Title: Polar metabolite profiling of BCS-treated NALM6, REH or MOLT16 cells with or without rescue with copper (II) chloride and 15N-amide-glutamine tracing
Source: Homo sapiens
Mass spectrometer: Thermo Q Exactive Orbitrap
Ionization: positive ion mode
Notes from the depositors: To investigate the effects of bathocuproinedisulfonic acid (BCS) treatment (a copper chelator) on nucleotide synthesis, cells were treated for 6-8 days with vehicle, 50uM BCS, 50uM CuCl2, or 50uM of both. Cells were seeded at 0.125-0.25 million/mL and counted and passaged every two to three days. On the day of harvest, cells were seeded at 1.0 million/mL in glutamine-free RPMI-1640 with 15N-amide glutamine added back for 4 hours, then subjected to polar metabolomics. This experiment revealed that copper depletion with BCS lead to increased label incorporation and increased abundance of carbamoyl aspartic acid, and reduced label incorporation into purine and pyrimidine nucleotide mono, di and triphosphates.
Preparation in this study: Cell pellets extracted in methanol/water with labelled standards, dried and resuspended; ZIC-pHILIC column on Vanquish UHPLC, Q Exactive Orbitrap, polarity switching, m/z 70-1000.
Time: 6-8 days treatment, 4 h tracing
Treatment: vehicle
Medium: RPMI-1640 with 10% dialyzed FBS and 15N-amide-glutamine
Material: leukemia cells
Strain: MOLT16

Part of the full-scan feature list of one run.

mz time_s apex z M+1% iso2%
400.087 758 1.4e5 - - -
335.071 758 8.2e4 - - -
383.021 759 3.7e5 1 16 -
328.074 759 1.2e5 - - -
306.092 759 1.2e5 - - -
403.059 759 8.0e4 - - -
370.075 759 7.9e4 - - -
398.994 759 7.6e4 - - -
189.160 761 4.4e5 1 12 -
361.039 761 3.8e5 - - -
304.022 762 1.7e5 - - -
359.057 764 2.9e5 - - -
362.036 764 1.1e5 - - -
392.081 764 9.0e4 - - -
407.042 765 3.0e5 - - -
234.077 765 2.0e5 - - -
284.991 765 2.0e5 - - -
464.940 765 1.7e5 - - -
345.049 765 1.5e5 1 26 -
259.938 765 1.3e5 - - -
320.000 765 1.1e5 - - -
483.973 765 1.0e5 - - -
243.965 767 9.5e5 1 7 5
424.101 767 2.4e5 1 18 -
333.092 767 2.2e5 - - -
369.248 767 1.4e5 - - -
402.086 768 2.9e5 - - -
463.071 768 1.2e5 - - -
321.044 768 1.2e5 - - -
480.098 770 3.3e5 1 23 -
485.053 770 2.1e5 1 22 -
397.087 770 9.1e4 - - -
343.026 770 8.0e4 - - -
302.242 771 1.0e5 - - -
116.071 773 9.2e5 1 5 -
334.076 773 2.3e5 - - -
205.086 773 8.3e4 - - -
115.087 774 2.7e5 - - -
446.094 780 1.1e5 - - -
162.962 782 2.7e5 - - -
